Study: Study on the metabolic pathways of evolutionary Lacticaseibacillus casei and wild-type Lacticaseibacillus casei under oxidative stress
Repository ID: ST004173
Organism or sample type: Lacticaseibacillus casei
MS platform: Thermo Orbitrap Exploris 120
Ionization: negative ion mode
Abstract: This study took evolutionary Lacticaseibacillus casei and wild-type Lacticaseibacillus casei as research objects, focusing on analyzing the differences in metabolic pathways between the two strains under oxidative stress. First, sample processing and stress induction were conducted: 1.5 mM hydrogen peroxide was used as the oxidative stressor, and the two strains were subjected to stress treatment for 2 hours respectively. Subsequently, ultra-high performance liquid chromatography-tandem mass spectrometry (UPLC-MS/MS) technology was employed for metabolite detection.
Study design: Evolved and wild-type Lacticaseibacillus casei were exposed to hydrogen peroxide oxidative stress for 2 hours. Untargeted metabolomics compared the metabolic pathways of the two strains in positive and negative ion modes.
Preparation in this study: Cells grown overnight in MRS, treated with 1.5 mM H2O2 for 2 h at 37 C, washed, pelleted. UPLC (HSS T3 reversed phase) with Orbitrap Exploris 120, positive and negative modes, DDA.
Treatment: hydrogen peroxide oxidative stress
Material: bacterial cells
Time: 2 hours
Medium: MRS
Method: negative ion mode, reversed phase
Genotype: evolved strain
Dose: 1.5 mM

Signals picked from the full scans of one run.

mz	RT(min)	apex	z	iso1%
196.061	1.08	5.4e5	-	-
499.180	1.08	5.4e5	-	-
141.019	1.08	4.7e5	-	-
442.195	1.08	4.3e5	-	-
256.094	1.08	3.0e6	1	17
203.104	1.08	2.8e6	1	10
230.115	1.08	2.5e6	1	12
400.147	1.08	2.2e6	1	21
191.031	1.08	2.2e6	-	-
515.211	1.08	1.9e6	1	25
425.005	1.08	1.7e6	-	-
187.073	1.08	1.5e6	-	-
217.083	1.08	1.3e6	-	-
248.054	1.08	1.2e6	-	-
469.278	1.08	1.2e6	1	33
373.173	1.08	1.1e6	-	-
596.134	1.08	1.1e6	1	35
556.735	1.08	1.1e6	2	47
217.047	1.08	8.8e5	-	-
163.040	1.08	7.1e5	-	-
422.157	1.08	6.5e5	-	-
451.036	1.08	5.7e5	-	-
278.044	1.08	5.6e5	-	-
317.147	1.08	5.4e5	-	-
242.115	1.08	5.1e5	-	-
300.026	1.08	4.6e5	-	-
318.131	1.08	4.2e5	-	-
360.130	1.09	3.5e6	-	-
332.146	1.09	2.5e6	1	12
185.057	1.09	1.8e6	-	-
361.142	1.09	1.7e6	-	-
291.066	1.09	1.7e6	1	21
479.674	1.09	1.6e6	2	32
399.096	1.09	1.4e6	1	26
461.066	1.09	1.1e6	-	-
457.661	1.09	9.1e5	-	-
445.206	1.09	8.5e5	-	-
316.115	1.09	7.4e5	-	-
474.184	1.09	5.8e5	-	-
387.114	1.09	5.1e5	-	-
561.217	1.09	4.4e5	-	-
359.157	1.09	1.6e6	1	16
344.110	1.09	1.1e6	-	-
960.356	1.09	9.6e5	1	45
604.222	1.09	8.3e5	-	-
370.137	1.09	6.4e5	-	-
373.209	1.09	6.0e5	-	-
312.095	1.09	6.0e5	-	-
704.238	1.09	1.9e6	1	31
250.058	1.09	1.3e6	-	-
487.216	1.09	1.0e6	-	-
288.120	1.09	9.7e5	-	-
325.997	1.09	8.7e5	-	-
916.330	1.09	8.2e5	-	-
667.093	1.09	7.4e5	-	-
426.011	1.09	5.5e5	-	-
379.136	1.09	5.5e5	-	-
513.232	1.09	4.4e5	-	-
531.205	1.09	4.2e5	-	-
392.167	1.09	4.1e5	-	-
376.066	1.10	3.1e6	1	13
304.152	1.10	1.9e6	-	-
540.243	1.10	1.2e6	1	28
355.044	1.10	1.2e6	-	-
556.238	1.10	8.3e5	-	-
239.068	1.10	6.9e5	-	-
427.195	1.10	6.7e5	-	-
275.089	1.10	4.1e5	-	-
316.152	1.10	2.1e6	-	-
89.021	1.10	1.3e6	-	-
414.163	1.10	8.7e5	-	-
343.210	1.10	5.9e5	-	-
325.152	1.10	5.7e5	-	-
429.126	1.10	5.3e5	-	-
675.259	1.10	4.9e5	-	-
644.254	1.11	1.6e6	1	25
346.162	1.11	1.3e6	-	-
287.136	1.11	9.5e5	-	-
376.136	1.11	8.3e5	-	-
538.179	1.11	6.3e5	-	-
620.136	1.11	4.8e5	-	-
277.123	1.11	4.5e5	-	-
349.161	1.11	4.4e5	-	-
302.100	1.11	4.2e5	-	-
426.247	1.11	1.1e6	-	-
554.078	1.11	9.6e5	-	-
386.168	1.11	8.1e5	-	-
121.030	1.11	5.3e5	-	-
336.123	1.11	5.1e5	-	-
491.094	1.11	4.1e5	-	-
187.109	1.12	3.6e6	-	-
302.136	1.12	3.4e6	1	18
328.117	1.12	2.4e6	-	-
258.182	1.12	1.9e6	-	-
472.204	1.12	1.3e6	-	-
629.254	1.12	1.3e6	-	-
357.141	1.12	1.0e6	-	-
416.178	1.12	8.8e5	-	-
655.199	1.12	8.3e5	-	-
379.172	1.12	6.6e5	-	-
673.205	1.12	4.3e5	-	-
232.119	1.12	4.2e5	-	-
385.136	1.12	2.1e6	1	14
329.093	1.12	2.1e6	1	18
420.235	1.12	2.0e6	1	20
390.118	1.12	1.9e6	-	-
585.288	1.12	1.9e6	1	27
400.184	1.12	1.8e6	1	18
288.157	1.12	1.7e6	1	16
343.162	1.12	1.5e6	1	15
350.076	1.12	1.4e6	1	22
355.162	1.12	1.1e6	-	-
238.072	1.12	1.0e6	-	-
374.156	1.12	9.6e5	-	-
421.146	1.12	9.2e5	-	-
534.230	1.12	8.2e5	-	-
421.183	1.12	7.8e5	-	-
261.109	1.12	7.8e5	-	-
339.060	1.12	6.7e5	-	-
330.114	1.12	6.6e5	1	26
604.142	1.12	6.1e5	-	-
382.135	1.12	5.5e5	-	-
370.125	1.12	5.3e5	-	-
744.300	1.12	5.2e5	2	83
453.076	1.12	4.7e5	-	-
393.152	1.12	4.5e5	-	-
73.029	1.13	3.5e6	-	-
309.109	1.13	3.0e6	1	16
412.113	1.13	2.8e6	1	15
426.163	1.13	2.2e6	1	15
276.018	1.13	1.6e6	-	-
372.117	1.13	1.3e6	-	-
115.004	1.13	9.9e5	-	-
513.195	1.13	9.7e5	-	-
375.026	1.13	9.0e5	-	-
597.264	1.13	7.9e5	-	-
415.183	1.13	5.0e5	-	-
191.002	1.13	4.9e5	-	-
404.114	1.13	4.3e5	-	-
274.141	1.13	3.2e6	1	14
370.173	1.13	2.6e6	1	13
318.061	1.13	2.4e6	1	12
524.175	1.13	2.0e6	1	22
456.185	1.13	1.6e6	-	-
380.050	1.13	1.6e6	-	-
412.184	1.13	1.5e6	1	25
380.062	1.13	1.4e6	-	-
353.156	1.13	1.3e6	-	-
411.127	1.13	9.3e5	-	-
645.143	1.13	6.7e5	-	-
260.125	1.13	6.7e5	-	-
466.240	1.13	6.2e5	-	-
328.090	1.13	6.1e5	-	-
129.103	1.13	5.9e5	-	-
157.014	1.13	5.4e5	-	-
116.072	1.13	5.2e5	-	-
416.252	1.13	4.8e5	-	-
622.277	1.13	4.2e5	-	-
479.200	1.13	4.2e5	-	-
353.183	1.13	4.1e5	-	-
217.119	1.14	3.1e6	1	14
175.025	1.14	2.5e6	-	-
559.237	1.14	1.7e6	-	-
509.164	1.14	1.5e6	1	27
611.182	1.14	8.2e5	1	36
630.132	1.14	8.1e5	-	-
601.153	1.14	7.5e5	-	-
302.033	1.14	7.3e5	-	-
565.176	1.14	7.2e5	-	-
360.141	1.14	7.1e5	-	-
663.147	1.14	5.8e5	-	-
420.199	1.14	5.5e5	-	-
302.172	1.14	5.4e5	-	-
361.089	1.14	5.1e5	-	-
440.177	1.14	4.7e5	-	-
99.009	1.14	3.5e6	1	6
550.165	1.14	3.5e6	1	27
441.174	1.14	2.7e6	1	22
648.136	1.14	1.5e6	1	26
187.025	1.14	1.3e6	-	-
485.200	1.14	1.0e6	-	-
701.275	1.14	8.4e5	-	-
297.083	1.14	7.0e5	-	-
596.171	1.14	5.9e5	-	-
372.080	1.14	5.7e5	-	-
683.199	1.14	5.6e5	-	-
843.313	1.14	5.5e5	-	-
270.146	1.14	4.5e5	-	-
653.181	1.15	3.0e6	1	30
668.192	1.15	2.6e6	1	36
415.110	1.15	1.8e6	-	-
396.116	1.15	1.8e6	1	24
335.146	1.15	1.6e6	1	13
337.044	1.15	1.5e6	-	-
586.142	1.15	1.5e6	-	-
639.322	1.15	1.4e6	1	45
493.252	1.15	1.1e6	1	18
818.246	1.15	8.1e5	-	-
407.082	1.15	6.8e5	-	-
828.302	1.15	6.7e5	-	-
